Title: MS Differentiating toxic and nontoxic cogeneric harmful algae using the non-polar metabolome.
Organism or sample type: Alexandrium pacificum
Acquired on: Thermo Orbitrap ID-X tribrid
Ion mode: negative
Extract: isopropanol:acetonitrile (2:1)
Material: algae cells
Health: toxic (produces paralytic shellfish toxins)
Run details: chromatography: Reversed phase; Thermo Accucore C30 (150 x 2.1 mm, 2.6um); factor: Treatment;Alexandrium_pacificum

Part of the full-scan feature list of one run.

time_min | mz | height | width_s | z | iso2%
4.92 | 212.911 | 1.7e5 | 21 | - | -
4.92 | 785.536 | 1.4e5 | 7 | 1 | -
4.93 | 750.529 | 6.5e5 | 5 | 1 | 10
4.93 | 606.510 | 1.5e5 | 6 | 1 | -
4.93 | 159.975 | 5.0e5 | 6 | - | -
4.93 | 624.520 | 3.8e5 | 4 | 1 | -
4.93 | 156.981 | 1.8e5 | 7 | - | -
4.93 | 170.833 | 1.6e5 | 6 | - | -
4.93 | 614.492 | 1.2e5 | 3 | - | -
4.93 | 967.508 | 1.1e5 | 3 | 1 | -
4.94 | 856.571 | 1.3e5 | 4 | 1 | -
4.94 | 715.496 | 1.1e5 | 5 | 1 | -
4.94 | 622.505 | 1.1e5 | 4 | - | -
4.95 | 810.276 | 6.4e5 | 6 | 1 | -
4.95 | 627.464 | 2.9e5 | 5 | 1 | -
4.95 | 991.631 | 2.2e5 | 11 | 1 | 27
4.95 | 397.889 | 1.2e5 | 24 | - | -
4.96 | 652.484 | 5.7e5 | 4 | - | -
4.96 | 721.468 | 1.8e5 | 7 | 1 | -
4.96 | 609.473 | 1.5e5 | 3 | - | -
4.96 | 1201.942 | 1.3e5 | 4 | 1 | -
4.97 | 1033.555 | 1.7e5 | 4 | 1 | 26
4.97 | 666.531 | 1.7e5 | 5 | 1 | -
4.98 | 709.505 | 2.5e5 | 5 | 1 | -
4.98 | 513.457 | 1.6e5 | 4 | - | -
4.98 | 870.548 | 1.6e5 | 6 | 1 | -
4.98 | 692.547 | 1.5e5 | 6 | 1 | -
4.98 | 683.489 | 1.4e5 | 3 | 1 | -
4.98 | 654.531 | 1.2e5 | 4 | - | -
4.99 | 699.476 | 4.7e5 | 4 | 1 | 29
4.99 | 855.537 | 4.6e5 | 6 | 1 | 15
4.99 | 830.637 | 1.5e5 | 5 | 1 | -
5.00 | 580.494 | 6.5e5 | 4 | 1 | -
5.00 | 843.672 | 1.9e5 | 7 | 1 | -
5.00 | 703.563 | 1.9e5 | 5 | 1 | -
5.00 | 673.460 | 1.9e5 | 4 | 1 | -
5.00 | 1147.598 | 1.2e5 | 5 | 1 | -
5.01 | 726.500 | 1.3e5 | 6 | - | -
5.02 | 823.483 | 2.5e5 | 5 | 1 | -
5.02 | 923.525 | 1.8e5 | 6 | - | -
5.03 | 752.516 | 2.2e5 | 6 | - | -
5.03 | 745.574 | 1.8e5 | 6 | 1 | -
5.03 | 821.500 | 1.1e5 | 3 | 1 | -
5.04 | 200.859 | 1.3e5 | 15 | - | -
5.05 | 727.496 | 6.2e5 | 7 | 1 | 13
5.05 | 955.667 | 3.3e5 | 5 | 1 | -
5.05 | 814.561 | 2.6e5 | 4 | 1 | -
5.05 | 739.516 | 1.5e5 | 11 | - | -
5.05 | 674.536 | 1.5e5 | 6 | 1 | -
5.05 | 591.572 | 4.7e5 | 8 | - | -
5.05 | 999.534 | 2.2e5 | 6 | 1 | -
5.05 | 1009.699 | 1.7e5 | 7 | - | -
5.05 | 1149.365 | 1.4e5 | 4 | - | -
5.05 | 988.710 | 1.3e5 | 8 | - | -
5.05 | 879.636 | 1.1e5 | 4 | 1 | -
5.06 | 771.589 | 4.4e5 | 7 | 1 | 18
5.06 | 1119.604 | 3.0e5 | 4 | 1 | 32
5.06 | 345.104 | 2.1e5 | 20 | - | -
5.06 | 773.467 | 1.9e5 | 6 | - | -
5.06 | 651.568 | 1.6e5 | 6 | - | -
5.06 | 685.469 | 1.4e5 | 3 | - | -
5.07 | 716.524 | 3.7e5 | 7 | 1 | -
5.07 | 1301.974 | 2.4e5 | 4 | 1 | 50
5.07 | 1039.566 | 2.2e5 | 5 | 1 | 25
5.07 | 706.563 | 2.0e5 | 4 | 1 | -
5.07 | 649.460 | 1.2e5 | 2 | - | -
5.08 | 677.584 | 3.8e5 | 6 | 1 | 13
5.08 | 659.489 | 3.6e5 | 4 | - | -
5.08 | 635.598 | 3.0e5 | 4 | 1 | -
5.08 | 248.961 | 3.0e5 | 23 | - | -
5.08 | 592.575 | 2.3e5 | 7 | - | -
5.08 | 681.531 | 2.1e5 | 4 | 1 | -
5.08 | 655.515 | 1.9e5 | 4 | 1 | -
5.08 | 1050.582 | 1.2e5 | 3 | 1 | -
5.08 | 337.029 | 1.1e5 | 32 | - | -
5.08 | 1025.709 | 1.1e5 | 8 | 1 | -
5.09 | 771.484 | 6.2e5 | 6 | 1 | -
5.10 | 1005.683 | 6.6e5 | 4 | 1 | 24
5.10 | 605.587 | 2.9e5 | 4 | 1 | -
5.10 | 698.540 | 1.9e5 | 5 | 1 | -
5.10 | 770.487 | 1.6e5 | 6 | - | -
5.10 | 341.145 | 1.3e5 | 25 | - | -
5.10 | 1191.625 | 1.3e5 | 4 | 1 | -
5.10 | 651.520 | 1.1e5 | 4 | - | -
5.11 | 1173.292 | 2.7e5 | 5 | 1 | -
5.11 | 818.592 | 2.7e5 | 6 | 1 | -
5.11 | 651.451 | 1.2e5 | 4 | - | -
5.12 | 703.599 | 2.8e5 | 6 | 1 | -
5.12 | 981.524 | 2.3e5 | 6 | 1 | -
5.13 | 639.484 | 2.6e5 | 10 | - | -
5.13 | 797.605 | 2.2e5 | 6 | 1 | -
5.13 | 547.022 | 1.1e5 | 22 | - | -
5.13 | 685.505 | 1.0e5 | 6 | - | -
5.14 | 789.625 | 2.6e5 | 6 | 1 | -
5.14 | 728.515 | 1.8e5 | 6 | - | -
5.14 | 799.482 | 1.3e5 | 4 | - | -
5.15 | 779.652 | 5.9e5 | 4 | 1 | 15
5.15 | 844.607 | 2.6e5 | 5 | 1 | -
5.15 | 797.499 | 1.6e5 | 5 | 1 | -
5.16 | 650.458 | 3.5e5 | 6 | 1 | 24
5.16 | 719.656 | 1.5e5 | 18 | - | -
5.16 | 1080.698 | 1.4e5 | 4 | 1 | -
5.16 | 593.082 | 1.4e5 | 12 | - | -
5.16 | 241.011 | 1.1e5 | 18 | - | -
5.17 | 728.475 | 4.6e5 | 4 | 1 | -
5.17 | 998.514 | 1.8e5 | 10 | 1 | -
5.17 | 759.550 | 1.3e5 | 6 | - | -
5.17 | 469.030 | 1.3e5 | 43 | - | -
5.18 | 855.559 | 1.5e5 | 5 | 1 | -
5.18 | 721.468 | 1.5e5 | 3 | 1 | -
5.18 | 677.478 | 1.4e5 | 5 | - | -
5.18 | 613.331 | 1.3e5 | 4 | 2 | -
5.19 | 1227.670 | 4.4e5 | 6 | 1 | 34
5.19 | 299.099 | 4.4e5 | 29 | - | -
5.19 | 627.464 | 3.4e5 | 4 | 1 | -
5.19 | 800.481 | 2.8e5 | 3 | 1 | -
5.19 | 710.519 | 1.3e5 | 3 | - | -
5.20 | 653.480 | 5.8e5 | 5 | 1 | -
5.20 | 853.554 | 2.8e5 | 5 | - | -
5.20 | 831.572 | 1.5e5 | 4 | 1 | -
5.20 | 652.484 | 1.4e5 | 4 | - | -
5.20 | 1436.166 | 1.4e5 | 3 | 1 | -
5.20 | 756.509 | 1.3e5 | 3 | - | -
5.20 | 921.542 | 1.2e5 | 4 | - | -
5.21 | 753.555 | 2.0e5 | 4 | 1 | 27
5.21 | 650.517 | 1.9e5 | 4 | 2 | -
5.22 | 749.534 | 2.6e5 | 6 | 1 | -
5.22 | 640.487 | 1.3e5 | 10 | - | -
5.23 | 584.525 | 3.4e5 | 5 | 1 | -
5.23 | 699.568 | 1.6e5 | 3 | - | -
5.23 | 873.625 | 1.5e5 | 4 | 1 | -
5.24 | 1066.655 | 6.5e5 | 4 | 1 | 25
5.24 | 649.513 | 4.6e5 | 5 | - | -
5.24 | 571.497 | 4.3e5 | 4 | 1 | 39
5.24 | 1279.973 | 3.9e5 | 5 | 1 | -
5.24 | 993.647 | 2.1e5 | 15 | 1 | -
5.24 | 800.553 | 1.6e5 | 4 | - | -
5.24 | 1023.590 | 1.4e5 | 5 | - | -
5.24 | 791.641 | 1.3e5 | 8 | - | -
5.24 | 1014.509 | 1.3e5 | 3 | - | -
5.24 | 845.630 | 1.3e5 | 14 | - | -
5.24 | 598.516 | 1.2e5 | 5 | - | -
5.24 | 854.557 | 1.2e5 | 4 | - | -
5.24 | 509.495 | 1.1e5 | 5 | - | -
5.24 | 523.511 | 1.0e5 | 6 | - | -
5.25 | 665.500 | 6.7e5 | 4 | 1 | -
5.25 | 741.579 | 3.4e5 | 5 | 1 | 23
5.25 | 625.460 | 2.6e5 | 6 | 1 | 57
5.25 | 1050.582 | 2.3e5 | 4 | 1 | -
5.25 | 746.487 | 2.3e5 | 7 | - | -
5.25 | 1252.977 | 2.3e5 | 5 | - | -
5.25 | 511.486 | 1.7e5 | 6 | 1 | -
5.25 | 667.515 | 1.6e5 | 5 | - | -
5.25 | 638.536 | 1.5e5 | 4 | - | -
5.25 | 731.594 | 1.3e5 | 5 | 1 | -
5.25 | 843.615 | 1.0e5 | 3 | - | -
5.26 | 1225.981 | 3.3e5 | 3 | 1 | 45
5.26 | 653.499 | 1.7e5 | 4 | - | -
5.26 | 519.027 | 1.2e5 | 45 | - | -
5.27 | 855.636 | 4.6e5 | 4 | 1 | 16
5.27 | 622.541 | 3.4e5 | 3 | 1 | -
5.27 | 255.233 | 2.7e5 | 4 | - | -
5.27 | 706.563 | 1.7e5 | 5 | 1 | -
5.27 | 923.642 | 1.6e5 | 5 | 1 | -
5.27 | 767.595 | 1.6e5 | 4 | - | -
5.27 | 580.494 | 1.3e5 | 4 | - | -
5.27 | 1022.587 | 1.2e5 | 6 | - | -
5.27 | 451.039 | 1.0e5 | 8 | - | -
5.28 | 1490.058 | 4.5e5 | 3 | 1 | 65
5.28 | 858.548 | 3.8e5 | 6 | 1 | -
5.28 | 173.435 | 2.3e5 | 4 | - | -
5.28 | 1627.113 | 1.7e5 | 3 | 1 | -
5.28 | 685.537 | 1.6e5 | 4 | 1 | -
5.28 | 705.640 | 1.1e5 | 9 | - | -
5.28 | 926.536 | 1.0e5 | 5 | - | -
5.29 | 749.467 | 1.1e5 | 6 | - | -
5.29 | 792.644 | 1.0e5 | 6 | - | -
5.29 | 1577.079 | 6.0e5 | 3 | 1 | 60
5.29 | 943.501 | 4.5e5 | 5 | 1 | 40
5.29 | 951.514 | 3.7e5 | 6 | - | -
5.29 | 628.552 | 3.2e5 | 6 | 1 | -
5.29 | 830.592 | 1.6e5 | 4 | - | -
5.29 | 669.467 | 1.0e5 | 6 | - | -
5.30 | 1699.093 | 2.4e5 | 4 | 1 | 88
5.30 | 1836.060 | 1.1e5 | 4 | 1 | -
5.31 | 1570.037 | 3.7e5 | 4 | 1 | 86
5.31 | 1089.505 | 2.0e5 | 5 | - | -
5.31 | 1132.826 | 1.7e5 | 4 | 1 | -
5.32 | 1725.108 | 6.4e5 | 3 | 1 | 64
5.32 | 1067.507 | 3.8e5 | 4 | 1 | 32
5.32 | 801.565 | 3.1e5 | 4 | 1 | -
5.32 | 664.309 | 2.4e5 | 4 | - | -
5.32 | 1024.521 | 1.5e5 | 4 | - | -
5.32 | 773.500 | 1.4e5 | 4 | - | -
5.32 | 692.566 | 1.1e5 | 4 | - | -
5.32 | 1279.990 | 1.1e5 | 3 | - | -
5.33 | 1696.085 | 1.4e5 | 2 | 1 | 85
5.34 | 884.564 | 5.8e5 | 5 | 1 | 18
5.34 | 1479.042 | 2.1e5 | 3 | 1 | -
5.34 | 952.517 | 2.0e5 | 6 | - | -
